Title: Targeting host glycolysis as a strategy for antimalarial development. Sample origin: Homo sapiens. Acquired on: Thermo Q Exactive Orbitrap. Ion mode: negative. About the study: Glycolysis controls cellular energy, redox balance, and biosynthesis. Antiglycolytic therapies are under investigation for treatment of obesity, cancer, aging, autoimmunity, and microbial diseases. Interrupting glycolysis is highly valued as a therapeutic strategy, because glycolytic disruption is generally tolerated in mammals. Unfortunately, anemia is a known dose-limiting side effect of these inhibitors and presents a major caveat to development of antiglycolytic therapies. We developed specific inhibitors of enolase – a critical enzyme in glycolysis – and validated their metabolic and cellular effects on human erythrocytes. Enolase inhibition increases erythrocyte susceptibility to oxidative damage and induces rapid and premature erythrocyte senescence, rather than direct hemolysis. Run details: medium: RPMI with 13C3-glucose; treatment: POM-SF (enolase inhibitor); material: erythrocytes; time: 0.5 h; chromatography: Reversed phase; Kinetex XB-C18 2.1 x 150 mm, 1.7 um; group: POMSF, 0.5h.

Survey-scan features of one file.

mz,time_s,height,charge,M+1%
434.948,83,4.3e5,1,12
418.974,83,3.4e5,1,12
614.928,83,8.8e4,-,-
500.977,83,8.1e4,-,-
598.954,83,5.8e4,-,-
353.948,83,4.7e4,-,-
438.041,83,3.5e4,-,-
422.930,83,3.5e4,-,-
518.949,83,3.4e4,-,-
616.887,83,3.1e4,-,-
324.090,83,3.0e4,-,-
340.927,83,3.0e4,-,-
321.080,83,3.0e4,-,-
280.043,83,2.3e4,-,-
450.922,84,2.1e5,-,-
516.951,84,1.7e5,-,-
532.925,84,1.6e5,-,-
381.005,84,1.6e5,1,23
392.937,84,1.5e5,-,-
294.960,84,1.5e5,-,-
478.982,84,1.3e5,1,25
160.988,84,1.2e5,-,-
376.963,84,1.0e5,-,-
494.956,84,9.7e4,-,-
278.986,84,9.1e4,-,-
474.940,84,8.4e4,-,-
490.914,84,7.6e4,-,-
548.898,84,7.5e4,-,-
229.059,84,7.3e4,-,-
630.902,84,7.0e4,-,-
408.911,84,6.9e4,-,-
337.974,84,6.9e4,-,-
463.009,84,6.7e4,-,-
181.008,84,6.3e4,-,-
230.046,84,5.7e4,-,-
452.919,84,5.6e4,-,-
365.031,84,5.6e4,-,-
378.921,84,5.3e4,-,-
534.923,84,5.0e4,-,-
464.967,84,4.1e4,-,-
576.959,84,4.0e4,-,-
496.955,84,3.9e4,-,-
280.944,84,3.7e4,-,-
360.989,84,3.2e4,-,-
480.941,84,2.9e4,-,-
276.949,84,2.6e4,-,-
300.890,84,2.2e4,-,-
160.060,84,2.1e4,-,-
154.061,84,8.7e5,1,7
283.028,84,3.8e5,1,18
212.090,84,3.8e5,1,8
299.002,84,3.8e5,1,19
99.005,84,2.7e5,-,-
396.979,84,1.7e5,1,24
158.969,84,1.5e5,-,-
176.962,84,1.4e5,-,-
310.934,84,1.0e5,-,-
196.982,84,1.0e5,-,-
85.039,84,9.5e4,-,-
269.013,84,8.4e4,-,-
314.905,84,7.0e4,-,-
278.929,84,5.6e4,-,-
246.020,84,5.3e4,-,-
128.994,84,5.2e4,-,-
236.065,84,5.1e4,-,-
212.957,84,5.0e4,-,-
294.903,84,5.0e4,-,-
162.946,84,4.9e4,-,-
382.964,84,4.8e4,-,-
330.880,84,4.6e4,-,-
142.995,84,4.6e4,-,-
262.955,84,4.5e4,-,-
366.990,84,4.5e4,-,-
262.069,84,3.8e4,-,-
252.039,84,3.6e4,-,-
146.972,84,3.3e4,-,-
271.081,84,2.8e4,-,-
81.044,84,2.4e4,-,-
223.028,84,2.2e4,-,-
436.972,84,2.2e4,-,-
78.984,85,1.8e6,-,-
180.066,85,6.3e5,-,-
228.064,85,4.1e5,1,9
114.979,85,2.7e5,-,-
135.030,85,9.7e4,-,-
284.987,85,8.5e4,-,-
278.043,85,6.8e4,-,-
204.019,85,4.1e4,-,-
218.022,85,3.9e4,-,-
100.963,85,3.7e4,-,-
354.969,85,3.2e4,-,-
333.950,85,3.1e4,-,-
142.065,85,2.5e4,-,-
203.082,85,2.4e4,-,-
332.953,85,2.3e4,-,-
192.017,85,2.3e4,-,-
180.960,85,2.2e4,-,-
116.977,85,1.9e4,-,-
130.086,86,4.7e6,1,6
130.943,86,1.8e5,-,-
161.099,86,1.3e5,-,-
256.991,86,4.5e4,-,-
157.034,86,3.9e4,-,-
100.932,86,3.2e4,-,-
373.209,86,3.1e4,-,-
370.076,86,3.1e4,-,-
266.020,86,2.4e4,-,-
170.079,86,2.4e4,-,-
192.957,86,2.3e4,-,-
116.958,86,2.2e4,-,-
177.981,86,2.1e4,-,-
173.029,86,2.1e4,-,-
134.924,86,1.7e4,-,-
90.934,86,1.7e4,-,-
115.919,87,6.3e5,1,2
272.099,87,1.8e5,1,13
160.014,87,7.6e4,-,-
116.919,87,6.7e4,-,-
346.055,87,5.1e4,-,-
132.922,87,4.9e4,-,-
258.083,87,4.9e4,-,-
276.937,87,4.8e4,-,-
241.018,87,4.5e4,-,-
134.969,87,3.7e4,-,-
113.925,87,2.9e4,-,-
236.052,87,2.7e4,-,-
146.996,87,1.9e4,-,-
354.102,87,1.5e4,-,-
154.914,87,1.2e4,-,-
201.025,87,6.7e6,1,11
187.009,87,1.2e6,1,2
188.009,87,1.3e5,1,17
160.934,87,1.1e5,-,-
238.981,87,6.7e4,-,-
329.021,87,4.8e4,1,33
162.964,87,3.3e4,-,-
222.976,87,2.6e4,-,-
303.112,87,1.8e4,-,-
281.091,87,1.8e4,-,-
164.943,87,1.5e4,-,-
180.957,87,1.5e4,-,-
205.027,87,1.4e4,-,-
399.003,87,1.2e4,-,-
159.014,88,5.9e5,1,4
343.037,88,1.5e5,1,27
172.993,88,1.5e5,-,-
144.998,88,1.1e5,-,-
117.003,88,8.6e4,-,-
159.938,88,5.7e4,-,-
335.975,88,2.6e4,-,-
260.963,88,2.2e4,-,-
376.987,88,2.0e4,-,-
224.965,88,1.5e4,-,-
94.979,89,1.2e6,-,-
236.992,89,1.3e5,-,-
178.959,89,1.1e5,-,-
301.026,89,8.4e4,1,26
287.011,89,3.4e4,-,-
377.985,89,2.1e4,-,-
150.888,89,1.8e4,-,-
184.009,89,1.6e4,-,-
220.970,89,1.5e4,-,-
78.984,90,2.5e6,1,1
85.003,90,3.3e5,-,-
201.016,90,2.4e4,-,-
237.992,90,1.8e4,-,-
238.989,90,1.7e4,-,-
259.016,90,1.6e4,-,-
258.940,90,1.6e4,-,-
134.951,90,1.3e4,-,-
176.970,90,1.2e4,-,-
63.961,91,1.0e6,-,-
178.910,91,2.4e5,-,-
216.853,91,1.8e5,-,-
220.997,91,1.5e5,1,10
96.958,91,1.4e5,-,-
79.956,91,7.9e4,-,-
117.995,91,7.1e4,-,-
80.964,91,5.7e4,-,-
65.957,91,4.6e4,-,-
206.981,91,4.3e4,-,-
174.001,91,4.2e4,-,-
109.990,91,3.4e4,-,-
93.971,91,3.4e4,-,-
105.018,91,3.2e4,-,-
240.969,91,3.2e4,-,-
95.951,91,2.9e4,-,-
163.886,91,2.8e4,-,-
359.014,91,2.6e4,-,-
210.900,91,2.6e4,-,-
179.910,91,2.5e4,-,-
196.934,91,2.4e4,-,-
125.961,91,2.2e4,-,-
95.979,91,2.1e4,-,-
214.859,91,1.9e4,-,-
79.984,91,1.8e4,-,-
334.977,91,1.8e4,-,-
121.990,91,1.8e4,-,-
94.976,91,1.7e4,-,-
152.001,91,1.7e4,-,-
255.945,91,1.1e4,-,-
217.853,92,3.8e4,-,-
119.975,92,1.9e4,-,-
118.977,92,1.9e4,-,-
136.006,92,1.9e4,-,-
60.987,92,1.5e4,-,-
254.948,92,1.4e4,-,-
156.943,92,1.4e4,-,-
114.948,92,1.2e4,-,-
61.988,92,1.1e4,-,-
194.981,92,1.1e4,-,-
94.979,93,2.2e6,1,1
217.020,93,1.8e4,-,-
74.992,93,1.7e4,-,-
135.970,93,1.3e4,-,-
134.895,93,1.3e4,-,-
198.918,93,1.0e4,-,-
68.013,93,1.1e6,-,-
83.023,93,8.0e5,-,-
158.938,93,2.2e5,-,-
116.931,93,1.5e4,-,-
180.066,94,5.2e5,1,8
198.074,94,2.6e4,-,-
144.065,94,2.5e4,-,-
196.061,94,1.9e4,-,-
370.076,94,1.4e4,-,-
130.086,95,6.4e6,1,7
272.099,95,2.1e5,1,15
228.064,95,1.1e5,-,-
212.090,95,1.1e5,-,-
135.030,95,5.6e4,-,-
258.083,95,4.5e4,-,-
170.079,95,3.4e4,-,-
307.047,95,3.3e4,-,-
230.088,95,3.2e4,-,-
288.076,95,2.7e4,-,-
174.933,95,2.4e4,-,-
306.049,95,2.2e4,-,-
146.081,95,1.8e4,-,-
553.663,95,1.7e4,-,-
116.923,95,1.6e4,-,-
168.077,95,1.4e4,-,-
60.016,96,1.8e6,-,-
125.927,97,1.0e4,-,-
254.959,97,1.0e4,-,-
68.013,98,1.5e6,-,-
85.003,98,8.7e5,-,-
75.007,98,7.2e5,-,-
215.004,98,1.3e4,-,-
373.209,99,2.1e4,-,-
237.973,99,1.1e4,-,-
159.101,100,1.2e4,-,-
174.946,100,1.0e4,-,-
143.020,100,9.6e3,-,-
60.016,101,1.5e6,-,-
213.908,101,2.3e4,-,-
184.985,101,1.8e4,-,-
89.023,102,5.6e5,-,-
96.968,103,6.4e5,-,-
134.895,103,1.5e4,-,-
68.013,103,1.5e6,-,-
85.003,103,8.9e5,-,-
75.007,103,7.7e5,-,-
178.050,103,2.6e4,-,-
98.023,104,7.3e5,-,-
96.031,104,9.5e3,-,-
68.013,105,1.5e6,-,-
83.023,105,1.3e6,-,-
136.050,105,9.7e4,1,8
207.105,105,1.0e4,-,-
219.007,106,1.1e4,-,-
60.016,106,1.5e6,1,1
188.971,106,1.5e4,-,-
187.097,106,1.1e4,-,-
68.013,107,1.5e6,-,-
83.023,107,1.3e6,-,-
75.007,107,7.8e5,-,-
175.995,109,1.1e4,-,-
60.016,110,1.4e6,-,-
83.023,110,1.1e6,-,-
182.045,111,1.2e4,-,-
60.016,112,1.4e6,-,-
138.055,112,1.5e5,-,-
202.029,112,2.0e4,-,-
85.003,113,8.1e5,-,-
74.023,113,2.5e5,-,-
212.978,113,9.5e3,-,-
108.027,114,1.0e4,-,-
161.011,116,1.4e4,-,-
85.003,117,8.6e5,-,-
74.023,117,2.5e5,-,-
136.050,117,9.1e4,-,-
60.018,117,3.7e4,-,-
98.042,117,9.3e3,-,-
60.016,119,1.4e6,-,-
393.963,121,9.8e3,-,-
136.050,121,9.3e4,-,-
60.016,123,1.5e6,-,-
190.053,124,1.3e4,-,-
142.013,124,9.6e3,-,-
74.023,125,2.6e5,-,-
102.063,125,1.1e4,-,-
198.051,125,9.5e3,-,-
136.050,126,1.0e5,-,-
134.895,126,1.6e4,-,-
202.029,126,1.2e4,-,-
237.974,126,1.0e4,-,-
233.867,126,1.0e4,-,-
151.061,126,9.4e3,-,-
426.022,128,2.6e4,-,-
130.094,128,9.6e3,-,-
353.049,128,9.4e3,-,-
60.016,129,1.4e6,-,-
75.007,130,8.2e5,-,-
228.204,130,1.2e4,-,-
68.013,131,1.6e6,-,-
83.023,131,1.2e6,-,-
147.967,131,1.3e4,-,-
125.023,131,1.0e4,-,-
88.047,131,1.0e4,-,-
85.003,136,8.7e5,-,-
136.050,136,1.0e5,-,-
83.023,136,1.3e6,-,-
75.007,136,8.2e5,-,-
98.023,136,7.8e5,-,-
72.991,136,4.9e5,-,-
65.997,136,3.2e5,-,-
74.023,136,2.7e5,-,-
202.029,136,9.7e3,-,-
60.016,138,1.5e6,-,-
123.044,138,1.1e4,-,-
106.039,139,2.3e5,-,-
172.957,139,9.8e3,-,-
200.173,139,9.6e3,-,-
159.065,141,9.3e3,-,-
75.007,143,8.4e5,-,-
74.023,143,2.7e5,-,-
136.050,143,1.0e5,-,-
137.045,143,1.3e4,-,-
237.974,144,1.2e4,-,-
136.050,147,9.9e4,-,-
83.023,148,1.3e6,-,-
60.016,149,1.3e6,-,-
180.065,150,2.3e4,-,-
142.013,150,9.9e3,-,-
167.056,150,9.4e3,-,-
214.071,150,9.5e3,-,-
68.013,151,1.6e6,-,-
83.023,151,1.4e6,-,-
85.003,151,9.2e5,-,-
75.007,151,8.2e5,-,-
98.023,151,7.8e5,-,-
164.070,151,6.1e5,1,10
74.023,151,2.5e5,-,-
136.050,151,1.0e5,1,10
147.044,151,2.9e4,-,-
246.074,152,1.4e4,-,-
132.019,152,1.1e4,-,-
60.016,153,1.8e6,1,1
196.061,153,9.4e3,-,-
83.023,154,1.2e6,-,-
60.018,154,5.4e4,-,-
370.922,154,9.8e3,-,-
74.023,156,2.6e5,-,-
136.050,157,1.1e5,-,-
60.018,157,2.7e4,-,-
188.971,159,1.1e4,-,-
68.013,160,1.6e6,-,-
60.016,160,1.5e6,-,-
83.023,160,1.4e6,-,-
85.003,160,9.3e5,-,-
75.007,160,8.3e5,-,-
98.023,160,8.0e5,-,-
72.991,160,5.0e5,-,-
91.029,160,1.2e5,-,-
60.016,161,1.4e6,-,-
60.016,163,1.5e6,-,-
85.003,163,8.2e5,-,-
75.007,165,8.5e5,-,-
98.023,165,8.2e5,-,-
72.991,165,5.0e5,-,-
74.023,166,2.5e5,-,-
94.039,167,9.6e3,-,-
61.019,168,1.9e4,-,-
68.013,169,1.4e6,-,-
213.149,169,1.1e4,-,-
109.022,169,9.6e3,-,-
98.023,169,7.2e5,-,-
136.050,170,9.8e4,-,-
168.077,171,9.4e3,-,-
60.016,172,1.7e6,-,-
68.012,172,1.7e6,-,-
75.007,172,9.0e5,-,-
98.023,172,8.5e5,-,-
89.023,172,5.2e5,-,-
92.024,172,3.2e5,-,-
74.023,172,2.9e5,-,-
136.050,172,1.1e5,-,-
237.973,172,1.3e4,-,-
275.966,172,9.8e3,-,-
171.065,172,9.4e3,-,-
60.016,175,1.4e6,-,-
91.028,176,9.4e4,-,-
83.023,176,1.2e6,-,-
74.023,176,2.4e5,-,-
60.016,178,1.4e6,-,-
68.013,178,1.4e6,-,-
83.023,178,1.2e6,-,-
60.016,180,1.3e6,-,-
